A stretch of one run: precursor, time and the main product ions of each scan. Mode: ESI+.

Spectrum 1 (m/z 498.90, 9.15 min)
peaks = [(53.56, 11), (60.38, 13), (61.17, 15), (63.45, 12), (64.47, 10), (72.89, 12), (86.12, 10), (88.18, 12), (90.98, 11), (95.08, 10), (121.73, 10), (133.92, 12), (138.64, 11), (144.00, 12), (157.66, 15), (158.92, 10), (158.96, 96), (159.98, 12), (160.46, 11), (162.94, 24), (184.89, 16), (197.97, 12), (226.95, 100), (227.96, 11), (243.22, 10), (256.11, 13), (298.91, 16), (299.92, 12), (315.91, 10), (368.92, 12), (370.82, 15), (455.27, 10), (496.31, 13), (496.84, 12), (497.30, 15), (497.35, 14)]

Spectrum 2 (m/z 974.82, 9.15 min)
peaks = [(51.81, 6), (62.96, 8), (112.17, 8), (120.98, 8), (124.21, 8), (157.10, 8), (158.96, 28), (226.95, 100), (227.96, 13), (230.93, 10), (240.70, 6), (293.01, 9), (295.14, 8), (339.21, 7), (360.84, 7), (362.93, 26), (362.98, 11), (364.94, 11), (366.08, 6), (376.95, 7), (391.34, 7), (420.88, 6), (430.92, 49), (430.96, 9), (431.91, 7), (434.89, 7), (437.88, 7), (502.89, 7), (586.79, 8), (590.46, 6), (635.89, 8), (645.15, 7), (681.60, 7), (770.86, 8), (774.52, 7), (899.61, 9)]

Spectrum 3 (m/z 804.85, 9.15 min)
peaks = [(74.50, 24), (90.98, 27), (123.96, 27), (128.96, 23), (135.00, 22), (151.19, 29), (154.89, 22), (158.97, 100), (180.20, 24), (183.44, 26), (194.44, 22), (226.95, 90), (264.46, 23), (265.97, 24), (298.90, 26), (329.24, 30), (333.27, 22), (362.92, 36), (375.22, 24), (376.95, 24), (403.93, 22), (413.27, 33), (417.38, 25), (430.91, 33), (434.89, 29), (465.22, 33), (503.79, 21), (573.85, 23), (692.81, 24), (696.86, 24), (697.50, 24), (713.62, 22), (721.32, 24), (754.62, 23), (801.55, 30), (802.54, 26)]

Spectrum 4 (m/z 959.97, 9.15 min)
peaks = [(133.60, 15), (158.97, 45), (202.05, 17), (208.36, 15), (226.95, 100), (227.96, 16), (283.17, 14), (284.94, 17), (285.10, 15), (291.22, 17), (293.22, 17), (294.95, 14), (295.18, 18), (301.13, 16), (321.35, 15), (329.24, 18), (344.92, 16), (345.18, 22), (362.92, 15), (362.95, 16), (366.89, 14), (366.92, 17), (412.24, 18), (492.76, 16), (504.89, 15), (528.84, 15), (566.88, 22), (570.87, 18), (621.40, 20), (631.00, 16), (678.89, 15), (685.43, 14), (732.48, 20), (797.11, 15), (810.71, 17), (874.21, 19)]

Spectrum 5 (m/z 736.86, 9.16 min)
peaks = [(45.77, 14), (46.38, 14), (90.92, 18), (108.26, 17), (123.04, 17), (158.96, 75), (182.55, 13), (196.64, 13), (199.65, 14), (226.95, 100), (226.99, 13), (232.92, 23), (255.16, 13), (286.99, 16), (292.30, 13), (294.95, 14), (329.24, 22), (352.90, 13), (362.93, 26), (366.91, 21), (376.97, 18), (397.22, 12), (425.87, 16), (430.92, 23), (465.21, 15), (488.89, 16), (500.98, 15), (528.50, 14), (529.66, 14), (540.71, 12), (661.94, 17), (672.42, 12), (706.85, 16), (711.83, 13), (717.76, 14), (736.97, 13)]

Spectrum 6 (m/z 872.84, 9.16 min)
peaks = [(115.10, 23), (131.93, 21), (136.94, 32), (158.97, 62), (168.11, 29), (168.78, 21), (170.99, 24), (172.65, 30), (193.55, 25), (203.04, 25), (226.95, 99), (227.95, 41), (240.91, 28), (243.94, 23), (249.16, 22), (279.16, 26), (287.00, 23), (308.97, 22), (338.90, 24), (362.92, 100), (376.96, 21), (391.25, 29), (430.92, 38), (437.20, 22), (465.22, 52), (498.90, 33), (512.92, 24), (524.87, 32), (566.89, 28), (629.98, 21), (661.83, 24), (702.86, 37), (838.10, 27), (868.49, 26), (869.73, 26), (870.75, 28)]

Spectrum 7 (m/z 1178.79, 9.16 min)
peaks = [(90.87, 13), (151.37, 17), (158.97, 25), (160.96, 13), (176.98, 12), (226.95, 100), (294.94, 21), (298.98, 14), (301.21, 16), (347.20, 13), (362.93, 26), (364.94, 12), (376.96, 17), (376.99, 14), (430.91, 49), (431.90, 12), (460.86, 13), (465.22, 16), (498.90, 31), (500.58, 14), (517.45, 14), (566.88, 19), (604.31, 14), (634.88, 21), (634.93, 12), (640.91, 12), (671.34, 12), (702.86, 17), (737.73, 15), (768.09, 12), (770.91, 12), (876.33, 15), (971.22, 14), (978.70, 12), (1055.62, 12), (1136.41, 14)]

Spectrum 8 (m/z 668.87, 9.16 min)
peaks = [(88.84, 13), (91.65, 18), (101.06, 13), (150.32, 20), (154.77, 16), (158.97, 48), (174.10, 14), (222.00, 15), (226.95, 100), (235.15, 13), (241.04, 15), (247.18, 17), (252.92, 17), (258.60, 16), (261.15, 13), (294.94, 13), (299.90, 14), (311.30, 13), (320.87, 15), (332.22, 15), (358.55, 14), (362.92, 17), (363.29, 14), (390.25, 15), (430.91, 13), (445.33, 15), (459.03, 17), (512.45, 14), (524.83, 14), (542.88, 16), (612.75, 15), (613.52, 13), (633.43, 13), (667.14, 20), (668.53, 13), (668.90, 16)]

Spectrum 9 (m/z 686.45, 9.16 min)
peaks = [(87.55, 41), (100.68, 32), (105.79, 38), (128.96, 39), (158.97, 33), (168.07, 34), (191.01, 48), (207.10, 35), (226.95, 72), (232.73, 38), (255.05, 38), (261.10, 39), (271.04, 45), (282.82, 33), (329.25, 37), (332.86, 33), (371.16, 37), (380.14, 39), (456.24, 32), (457.38, 38), (551.10, 33), (573.47, 34), (612.78, 33), (619.51, 33), (629.57, 32), (659.95, 37), (662.79, 37), (662.86, 37), (666.76, 34), (668.39, 34), (681.85, 38), (682.94, 34), (683.57, 34), (683.67, 40), (684.44, 34), (686.44, 100)]

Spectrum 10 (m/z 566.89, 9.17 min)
peaks = [(45.05, 7), (52.47, 6), (57.02, 5), (57.31, 7), (83.09, 7), (85.29, 5), (85.90, 7), (90.98, 24), (95.23, 9), (107.27, 5), (127.79, 5), (130.47, 6), (155.62, 6), (158.96, 84), (159.97, 8), (160.97, 7), (162.94, 6), (169.89, 5), (178.91, 5), (184.92, 7), (188.98, 5), (205.11, 7), (213.05, 6), (226.73, 5), (226.79, 6), (226.95, 100), (230.92, 5), (258.17, 7), (338.94, 8), (363.93, 6), (403.31, 6), (434.88, 6), (456.87, 5), (479.79, 6), (563.37, 6), (565.36, 5)]

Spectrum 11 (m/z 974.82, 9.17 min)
peaks = [(68.17, 7), (90.97, 5), (103.58, 7), (119.72, 6), (158.96, 7), (191.38, 5), (204.64, 6), (216.74, 5), (226.95, 100), (227.95, 10), (230.93, 5), (243.94, 5), (270.98, 6), (286.99, 7), (294.94, 10), (306.19, 5), (309.11, 5), (327.00, 5), (362.93, 21), (364.92, 5), (366.90, 8), (378.87, 5), (398.35, 6), (406.45, 5), (418.36, 5), (430.91, 22), (432.93, 5), (434.00, 5), (498.90, 25), (566.88, 7), (622.78, 6), (634.90, 5), (647.84, 6), (760.79, 7), (771.67, 6), (841.47, 7)]

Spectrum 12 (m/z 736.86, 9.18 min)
peaks = [(48.74, 18), (90.39, 27), (94.23, 20), (158.96, 21), (188.97, 19), (193.05, 21), (211.19, 19), (220.40, 19), (226.57, 19), (226.95, 100), (227.95, 19), (230.92, 28), (252.91, 21), (270.99, 20), (277.18, 20), (294.93, 22), (298.88, 18), (320.89, 22), (329.24, 47), (337.17, 21), (352.83, 19), (353.01, 20), (354.35, 19), (362.92, 31), (389.71, 24), (427.33, 20), (430.91, 44), (453.17, 18), (465.22, 26), (479.32, 19), (538.41, 18), (564.37, 21), (603.44, 18), (636.45, 19), (693.13, 21), (711.83, 20)]

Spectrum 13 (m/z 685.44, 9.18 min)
peaks = [(63.14, 15), (117.09, 19), (158.97, 20), (162.95, 21), (205.13, 21), (223.11, 19), (226.95, 18), (230.92, 16), (239.09, 21), (276.94, 19), (298.92, 16), (311.29, 19), (403.26, 17), (411.84, 19), (414.80, 16), (416.83, 15), (420.08, 17), (433.29, 16), (439.18, 20), (443.33, 15), (449.31, 16), (491.14, 17), (539.93, 16), (543.51, 25), (581.08, 18), (583.54, 17), (610.38, 19), (623.56, 17), (650.11, 16), (665.09, 16), (667.12, 20), (669.77, 19), (682.47, 16), (683.63, 22), (685.43, 100), (685.57, 22)]

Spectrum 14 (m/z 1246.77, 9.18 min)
peaks = [(96.96, 13), (158.96, 35), (159.92, 15), (174.93, 16), (224.66, 13), (226.95, 100), (242.93, 15), (244.05, 13), (292.96, 16), (294.94, 16), (308.97, 12), (350.77, 14), (362.93, 30), (368.50, 12), (376.96, 15), (385.19, 15), (392.76, 16), (430.91, 37), (445.96, 12), (498.91, 14), (559.32, 13), (566.88, 14), (575.47, 12), (625.26, 12), (634.80, 13), (634.90, 25), (648.90, 12), (696.58, 12), (703.89, 15), (750.51, 15), (763.44, 19), (770.90, 12), (861.25, 16), (898.74, 13), (901.69, 16), (1038.70, 12)]

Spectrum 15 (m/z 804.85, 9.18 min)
peaks = [(48.30, 31), (79.18, 35), (120.99, 27), (158.97, 49), (181.03, 26), (226.95, 100), (228.95, 25), (249.15, 26), (258.90, 25), (286.99, 29), (291.20, 28), (294.44, 26), (294.93, 26), (299.93, 24), (320.90, 36), (326.97, 24), (348.98, 29), (355.46, 26), (362.92, 70), (362.95, 25), (413.26, 31), (430.91, 39), (460.23, 34), (465.21, 25), (466.22, 36), (504.86, 26), (512.93, 26), (539.35, 24), (547.04, 25), (634.86, 25), (713.14, 24), (742.77, 25), (801.52, 26), (802.38, 24), (802.51, 31), (802.70, 29)]

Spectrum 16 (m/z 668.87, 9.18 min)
peaks = [(57.61, 21), (59.35, 15), (87.29, 16), (96.17, 20), (106.96, 16), (141.81, 17), (158.96, 75), (175.03, 17), (177.10, 18), (200.12, 19), (205.15, 17), (216.61, 19), (226.95, 100), (227.95, 24), (228.98, 17), (230.93, 17), (233.18, 17), (270.92, 15), (275.12, 16), (294.93, 17), (311.28, 16), (311.31, 27), (330.26, 22), (338.89, 22), (340.33, 15), (362.92, 16), (369.13, 18), (399.18, 15), (430.90, 31), (496.28, 16), (497.32, 15), (498.90, 16), (525.44, 15), (533.37, 16), (537.32, 17), (620.79, 15)]

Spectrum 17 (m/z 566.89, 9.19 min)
peaks = [(48.52, 7), (52.64, 7), (52.82, 8), (58.52, 7), (90.98, 8), (93.11, 8), (96.32, 7), (109.66, 8), (115.53, 10), (139.13, 8), (148.04, 8), (148.54, 9), (158.85, 8), (158.96, 100), (159.97, 13), (162.94, 8), (177.10, 7), (177.42, 7), (190.35, 7), (201.24, 8), (202.94, 8), (225.11, 7), (226.89, 8), (226.95, 81), (230.92, 8), (259.02, 7), (265.15, 9), (299.39, 9), (312.32, 7), (377.23, 9), (525.98, 10), (530.41, 8), (563.37, 8), (563.86, 8), (567.15, 7), (567.27, 7)]

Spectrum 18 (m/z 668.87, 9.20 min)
peaks = [(90.98, 23), (123.94, 29), (125.10, 27), (127.22, 22), (129.92, 22), (157.93, 23), (158.96, 78), (176.47, 22), (226.95, 100), (227.95, 22), (253.11, 27), (264.93, 23), (265.00, 25), (284.26, 22), (285.22, 29), (292.15, 27), (297.21, 33), (327.22, 29), (329.24, 25), (330.89, 22), (362.92, 27), (376.96, 26), (388.90, 23), (419.29, 24), (425.89, 30), (433.25, 28), (453.11, 24), (457.41, 24), (465.22, 24), (603.52, 23), (617.49, 31), (625.56, 23), (648.09, 27), (648.44, 23), (666.16, 38), (669.10, 33)]

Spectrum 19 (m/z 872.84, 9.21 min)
peaks = [(128.12, 15), (133.37, 19), (147.00, 17), (158.96, 36), (167.26, 13), (174.93, 14), (226.95, 100), (245.70, 17), (251.12, 19), (282.39, 13), (287.00, 19), (308.90, 13), (316.16, 13), (336.30, 16), (351.19, 16), (362.92, 24), (366.91, 12), (376.92, 14), (430.93, 18), (431.92, 14), (438.25, 14), (531.63, 17), (549.36, 13), (566.87, 28), (599.76, 13), (606.79, 18), (614.57, 15), (644.07, 15), (659.57, 13), (666.49, 13), (667.53, 14), (729.73, 16), (800.00, 14), (821.73, 13), (826.78, 16), (869.79, 14)]

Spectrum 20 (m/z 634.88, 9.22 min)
peaks = [(50.25, 10), (63.31, 8), (91.74, 8), (93.33, 9), (111.49, 11), (131.77, 12), (158.96, 70), (159.97, 8), (160.97, 8), (179.10, 8), (205.40, 8), (225.89, 8), (226.95, 100), (230.94, 9), (278.20, 9), (279.15, 11), (292.88, 9), (294.94, 8), (298.92, 11), (301.17, 8), (347.32, 10), (359.24, 11), (362.92, 9), (376.60, 9), (388.80, 9), (414.89, 8), (444.41, 9), (486.94, 11), (500.26, 8), (503.82, 11), (573.34, 8), (609.74, 10), (617.76, 10), (632.40, 15), (632.51, 8), (635.07, 13)]

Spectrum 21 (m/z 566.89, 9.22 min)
peaks = [(45.61, 14), (74.51, 18), (76.42, 16), (118.01, 20), (121.06, 14), (126.96, 17), (135.12, 14), (158.96, 78), (179.00, 14), (180.92, 15), (189.05, 14), (195.20, 25), (225.32, 13), (226.95, 100), (227.95, 20), (230.93, 21), (237.10, 13), (241.78, 15), (270.76, 17), (283.26, 16), (294.96, 17), (314.92, 18), (319.32, 18), (362.94, 17), (370.24, 24), (427.22, 16), (444.78, 14), (507.32, 15), (510.80, 14), (563.38, 17), (564.17, 17), (565.14, 29), (565.24, 15), (565.36, 20), (566.65, 13), (567.12, 13)]

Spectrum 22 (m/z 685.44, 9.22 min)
peaks = [(149.05, 33), (158.97, 58), (226.95, 100), (230.94, 36), (235.05, 33), (259.92, 30), (268.00, 28), (276.38, 28), (298.90, 29), (300.91, 35), (309.13, 31), (309.17, 31), (320.85, 29), (331.19, 25), (389.26, 28), (400.77, 29), (407.17, 29), (458.32, 34), (459.37, 30), (461.83, 25), (488.88, 28), (525.85, 29), (551.16, 30), (572.50, 30), (604.15, 26), (644.58, 36), (648.44, 38), (657.58, 30), (663.10, 33), (665.72, 35), (683.44, 42), (683.56, 34), (683.61, 38), (685.26, 33), (685.43, 84), (685.56, 29)]

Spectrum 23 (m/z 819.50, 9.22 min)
peaks = [(52.28, 14), (90.98, 15), (97.11, 17), (137.14, 16), (143.03, 14), (157.09, 15), (158.96, 19), (172.40, 21), (195.00, 21), (197.19, 19), (197.91, 16), (226.95, 24), (283.02, 100), (284.02, 15), (285.01, 16), (310.15, 14), (313.27, 15), (339.05, 18), (348.86, 14), (366.91, 18), (426.30, 16), (497.86, 16), (518.68, 14), (538.50, 17), (548.15, 14), (559.04, 14), (559.45, 16), (665.09, 16), (685.41, 16), (685.47, 23), (733.40, 21), (760.79, 14), (816.56, 17), (817.68, 16), (819.50, 15), (819.55, 21)]

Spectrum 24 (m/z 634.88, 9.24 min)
peaks = [(45.17, 13), (46.68, 13), (66.84, 16), (86.69, 13), (89.66, 17), (93.73, 15), (152.08, 15), (158.96, 81), (162.94, 13), (164.94, 14), (165.05, 19), (191.10, 13), (221.11, 14), (221.94, 17), (226.95, 100), (228.95, 18), (230.93, 16), (235.10, 21), (257.11, 15), (282.29, 19), (295.16, 13), (313.02, 15), (330.89, 15), (347.17, 16), (355.15, 14), (366.89, 18), (369.21, 16), (375.19, 17), (389.31, 15), (412.81, 15), (430.82, 14), (459.34, 14), (469.21, 15), (590.04, 17), (633.37, 15), (634.71, 15)]

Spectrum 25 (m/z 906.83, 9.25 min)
peaks = [(77.16, 29), (90.02, 26), (153.61, 22), (158.96, 43), (215.01, 24), (226.95, 79), (229.03, 20), (231.17, 25), (238.11, 24), (255.23, 19), (286.99, 57), (287.03, 20), (290.95, 21), (298.92, 21), (305.00, 21), (305.03, 22), (307.15, 31), (318.15, 20), (362.92, 20), (363.93, 22), (412.83, 20), (430.91, 100), (446.89, 20), (521.33, 21), (552.17, 19), (559.19, 19), (571.23, 27), (594.71, 19), (618.85, 20), (639.48, 21), (641.26, 19), (743.24, 21), (796.87, 19), (841.45, 34), (841.57, 19), (845.08, 23)]

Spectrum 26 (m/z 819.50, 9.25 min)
peaks = [(133.10, 14), (151.15, 16), (226.94, 15), (226.96, 17), (226.99, 21), (248.32, 16), (263.95, 19), (264.99, 39), (283.02, 100), (284.03, 14), (285.02, 18), (298.93, 14), (317.73, 14), (327.21, 14), (356.83, 14), (372.16, 14), (385.81, 14), (428.30, 16), (430.92, 16), (450.82, 20), (465.97, 16), (531.37, 14), (537.50, 26), (539.51, 18), (544.79, 22), (553.73, 17), (564.52, 20), (723.80, 14), (759.50, 14), (771.43, 19), (794.63, 19), (816.05, 15), (817.04, 16), (819.50, 16), (819.54, 19), (819.59, 14)]

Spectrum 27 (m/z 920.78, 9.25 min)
peaks = [(121.94, 23), (125.99, 21), (158.97, 25), (182.01, 20), (222.22, 21), (226.95, 31), (242.93, 30), (248.65, 24), (299.94, 21), (306.91, 22), (321.93, 54), (333.53, 25), (334.84, 22), (341.93, 22), (342.92, 22), (374.89, 24), (380.00, 21), (450.22, 23), (453.94, 40), (543.96, 21), (545.96, 36), (565.21, 21), (565.96, 34), (566.65, 21), (566.95, 26), (566.96, 35), (575.03, 23), (674.60, 21), (676.00, 23), (677.98, 100), (678.98, 24), (789.99, 82), (790.14, 23), (791.00, 31), (890.78, 22), (918.54, 21)]

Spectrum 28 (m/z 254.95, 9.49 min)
peaks = [(54.37, 50), (74.15, 37), (75.68, 48), (78.01, 42), (114.55, 41), (130.94, 48), (138.97, 52), (155.92, 43), (162.92, 59), (164.93, 38), (165.89, 70), (167.94, 58), (168.92, 72), (170.00, 56), (179.90, 52), (179.92, 44), (183.91, 40), (185.93, 69), (188.94, 54), (195.04, 54), (195.90, 53), (199.92, 47), (200.92, 44), (202.90, 40), (202.95, 40), (203.94, 39), (216.94, 46), (217.43, 54), (222.94, 40), (224.88, 40), (228.98, 60), (230.93, 44), (234.95, 100), (248.94, 48), (250.87, 38), (254.96, 42)]

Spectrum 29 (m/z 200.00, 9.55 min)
peaks = [(85.95, 17), (85.97, 29), (97.33, 22), (98.42, 21), (103.45, 35), (110.47, 27), (112.96, 33), (116.98, 30), (119.46, 19), (120.96, 32), (121.94, 22), (122.94, 25), (122.96, 20), (134.94, 23), (135.96, 19), (136.94, 18), (138.96, 21), (140.46, 28), (140.96, 20), (142.96, 27), (150.95, 24), (156.96, 100), (157.96, 16), (157.97, 21), (158.97, 47), (159.97, 22), (167.92, 27), (169.92, 24), (174.51, 27), (174.97, 49), (176.24, 24), (176.99, 42), (178.97, 18), (182.93, 21), (191.94, 25), (192.99, 17)]

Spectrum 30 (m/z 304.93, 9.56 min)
peaks = [(66.57, 33), (110.41, 34), (124.01, 46), (157.97, 58), (164.97, 33), (182.92, 33), (190.87, 25), (191.59, 38), (206.87, 40), (210.88, 37), (214.41, 38), (223.87, 31), (227.88, 58), (234.36, 37), (234.96, 55), (236.91, 29), (237.88, 95), (239.89, 37), (243.90, 43), (245.90, 65), (247.90, 41), (247.95, 35), (250.92, 27), (252.49, 45), (253.90, 51), (255.88, 45), (261.91, 30), (262.89, 41), (263.90, 100), (264.90, 36), (279.73, 30), (279.81, 25), (280.41, 34), (284.91, 42), (292.92, 61), (305.17, 35)]

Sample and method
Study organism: Actinomyces
Mass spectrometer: maXis
Project: ICBG Stuffs Upload
Repository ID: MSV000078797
